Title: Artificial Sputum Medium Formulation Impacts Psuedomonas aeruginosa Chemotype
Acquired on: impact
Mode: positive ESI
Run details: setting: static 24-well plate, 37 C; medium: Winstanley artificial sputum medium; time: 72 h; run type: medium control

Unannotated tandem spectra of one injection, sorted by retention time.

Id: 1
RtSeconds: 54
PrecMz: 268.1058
mzs: [102.019,107.922,115.953,119.036,121.100,131.953,132.962,133.959,136.061,137.066,145.006,148.971,167.919,178.920,184.074,184.951,194.070,210.077]
intensities: [6,7,6,11,7,7,6,6,100,10,15,6,6,6,6,7,6,6]

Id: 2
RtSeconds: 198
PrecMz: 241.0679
mzs: [98.975,101.036,106.053,111.958,112.955,116.989,121.078,126.948,129.971,140.003,144.086,158.998,160.992,177.011,182.973,197.016]
intensities: [100,3,2,2,3,10,3,2,2,11,4,6,3,5,2,2]

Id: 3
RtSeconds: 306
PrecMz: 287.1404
mzs: [100.074,145.018,147.114,155.118,158.059,169.014,172.076,175.016,176.017,176.097,179.080,184.042,184.114,212.106,225.152,246.084,268.097,269.098]
intensities: [7,5,11,8,6,6,5,100,6,8,5,5,6,13,6,7,74,7]

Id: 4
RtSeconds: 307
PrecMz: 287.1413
mzs: [91.055,114.092,127.072,131.950,145.048,147.117,155.195,159.969,161.092,173.979,175.016,176.018,184.107,185.118,212.106,229.088,268.098,269.103]
intensities: [5,9,5,9,5,11,5,7,6,6,100,14,8,5,7,6,66,13]

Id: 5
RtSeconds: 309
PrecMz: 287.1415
mzs: [72.967,84.047,101.948,120.104,131.952,140.093,147.116,159.073,171.063,175.015,176.022,184.113,212.106,229.067,268.099,269.104,270.157,270.186]
intensities: [8,10,7,6,11,7,12,7,9,100,11,17,23,7,77,17,7,17]

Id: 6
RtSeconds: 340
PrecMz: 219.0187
mzs: [72.938,79.056,84.996,94.045,98.976,103.006,105.069,121.103,133.065,135.032,136.923,138.030,161.096,166.078,178.100,179.108,184.116,212.117]
intensities: [16,14,15,14,100,15,25,12,14,14,18,13,15,12,13,20,32,13]

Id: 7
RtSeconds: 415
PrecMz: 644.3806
mzs: [69.071,130.087,144.028,183.114,184.073,188.093,197.192,220.035,234.105,340.757,341.307,342.308,343.311,408.213,427.722,497.105,502.299,506.387]
intensities: [10,5,8,5,9,12,5,8,6,8,100,28,8,5,5,5,6,6]

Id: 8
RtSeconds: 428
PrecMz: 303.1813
mzs: [67.054,104.980,119.000,121.013,122.014,122.993,123.011,137.009,139.009,153.005,161.000,185.120,203.091,204.093,207.060,221.101,285.171,287.165]
intensities: [4,7,10,100,13,3,7,31,4,12,4,3,33,7,3,4,7,5]

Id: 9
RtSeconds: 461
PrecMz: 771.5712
mzs: [146.981,184.073,185.076,342.311,599.500,627.534,628.540,629.549,630.560,721.471,723.492,724.500,756.550,758.570,760.588,761.588]
intensities: [11,100,6,4,4,2,7,4,2,2,5,3,3,5,5,3]

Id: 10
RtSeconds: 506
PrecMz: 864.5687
mzs: [86.098,146.981,184.073,467.262,577.522,599.497,600.508,604.535,721.470,723.494,724.500,725.487,780.549,781.564,782.566,783.569,784.571,785.575]
intensities: [6,50,29,8,14,35,10,6,7,44,13,5,21,6,100,76,13,8]

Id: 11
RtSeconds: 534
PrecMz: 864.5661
mzs: [86.098,146.981,184.072,577.520,597.485,599.501,600.499,721.481,723.493,724.498,780.550,781.550,782.566,783.569,784.571,804.548,805.555,864.563]
intensities: [11,30,14,12,5,14,5,5,31,13,12,7,100,46,14,5,6,6]

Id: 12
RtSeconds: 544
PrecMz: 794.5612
mzs: [86.096,146.981,162.956,164.009,184.072,599.502,611.503,621.486,651.535,652.533,653.544,723.492,739.467,745.472,782.566,783.570,792.557,794.565]
intensities: [8,59,9,6,100,11,7,6,10,8,10,6,8,8,18,10,6,13]

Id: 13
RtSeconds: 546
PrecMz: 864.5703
mzs: [86.096,146.982,184.072,577.520,599.504,600.508,621.481,721.480,723.494,724.504,780.550,781.555,782.567,783.573,784.576,804.544,805.556,806.560]
intensities: [6,27,5,11,18,7,5,4,34,12,12,6,100,52,16,4,7,6]

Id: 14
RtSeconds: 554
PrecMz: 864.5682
mzs: [86.097,146.981,184.073,577.521,599.497,600.501,721.484,723.493,724.496,780.556,781.555,782.567,783.569,784.571,785.569,804.550,805.549,806.562]
intensities: [7,46,9,5,22,10,5,34,21,15,17,100,57,19,4,7,4,9]

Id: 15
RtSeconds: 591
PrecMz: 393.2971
mzs: [144.941,149.023,150.028,221.053,281.165,353.143,357.255,393.299]
intensities: [5,100,11,7,7,5,5,52]

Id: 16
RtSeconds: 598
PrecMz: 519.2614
mzs: [133.092,136.062,184.072,298.342,363.173,434.318,498.549,517.321,517.377,517.427,519.261]
intensities: [2,1,1,1,2,2,1,1,2,2,100]

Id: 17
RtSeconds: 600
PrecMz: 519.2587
mzs: [130.155,149.095,238.081,258.140,267.108,329.190,355.076,409.185,437.341,459.373,495.178,503.402,517.268,517.394,519.258]
intensities: [1,1,1,1,1,1,1,1,1,1,1,1,2,2,100]

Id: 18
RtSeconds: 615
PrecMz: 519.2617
mzs: [89.060,149.134,158.154,169.053,169.092,169.122,191.105,192.109,207.173,228.126,251.145,297.203,321.202,392.205,420.232,489.225,517.373,519.259]
intensities: [2,2,2,2,3,2,2,2,2,2,2,2,4,2,4,2,5,100]

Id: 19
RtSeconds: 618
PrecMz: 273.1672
mzs: [128.096,131.086,145.099,160.072,176.067,231.127,271.151,273.166]
intensities: [9,9,6,8,6,12,7,100]

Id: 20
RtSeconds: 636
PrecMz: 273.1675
mzs: [105.066,135.123,145.062,150.098,187.086,273.166]
intensities: [5,9,12,7,6,100]

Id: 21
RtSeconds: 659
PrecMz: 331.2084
mzs: [91.053,219.065,229.277,240.267,329.229,331.208]
intensities: [5,10,5,15,9,100]

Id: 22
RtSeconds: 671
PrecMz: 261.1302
mzs: [103.052,105.053,159.068,175.062,176.061,243.153,261.132]
intensities: [14,12,9,100,29,11,35]

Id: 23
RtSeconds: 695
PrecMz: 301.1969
mzs: [117.072,160.121,201.128,217.102,240.232,301.198]
intensities: [5,7,11,7,7,100]

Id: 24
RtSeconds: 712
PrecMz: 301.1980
mzs: [99.116,117.069,218.211,219.175,221.036,240.229,241.245,301.199]
intensities: [7,6,7,6,5,17,5,100]

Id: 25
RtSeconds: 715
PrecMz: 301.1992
mzs: [71.047,117.070,135.003,135.116,152.061,157.075,157.105,183.177,215.124,217.106,221.116,231.089,240.229,241.230,255.155,299.362,301.198]
intensities: [6,8,5,5,6,6,7,10,5,7,5,5,5,9,6,7,100]

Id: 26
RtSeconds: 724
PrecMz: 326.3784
mzs: [123.041,155.089,168.097,186.224,188.232,229.105,241.179,243.021,243.159,286.990,326.380]
intensities: [8,4,6,26,5,4,4,4,5,4,100]

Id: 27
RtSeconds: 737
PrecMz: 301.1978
mzs: [147.115,158.019,159.113,185.153,199.048,240.229,301.195]
intensities: [5,5,7,5,5,12,100]

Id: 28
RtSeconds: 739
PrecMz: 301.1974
mzs: [80.050,151.024,157.079,159.119,167.067,179.111,240.226,255.156,299.180,301.199]
intensities: [10,5,6,10,7,5,6,11,10,100]

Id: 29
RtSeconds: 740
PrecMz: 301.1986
mzs: [240.230,242.251,244.124,301.200]
intensities: [7,7,6,100]

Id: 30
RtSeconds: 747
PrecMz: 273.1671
mzs: [141.071,155.091,191.012,212.074,232.062,273.168]
intensities: [6,6,6,5,36,100]

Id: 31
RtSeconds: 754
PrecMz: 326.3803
mzs: [71.087,95.046,104.992,115.093,127.110,167.009,184.212,186.223,187.224,189.230,191.112,193.087,243.156,245.957,269.175,282.250,310.303,326.379]
intensities: [2,1,1,1,1,1,3,27,1,1,1,1,1,2,2,1,1,100]

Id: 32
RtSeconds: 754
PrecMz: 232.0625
mzs: [107.058,128.106,128.995,144.993,150.074,174.108,189.113,190.101,191.093,214.183,215.121,232.063]
intensities: [10,6,5,20,5,5,9,6,6,5,5,100]

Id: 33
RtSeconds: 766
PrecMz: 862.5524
mzs: [86.096,146.982,575.501,577.515,597.486,598.488,599.499,600.503,721.476,722.479,723.490,724.496,780.550,781.554,782.564,783.568,784.571,862.557]
intensities: [5,41,6,5,19,7,11,5,28,11,18,8,100,41,79,29,8,3]
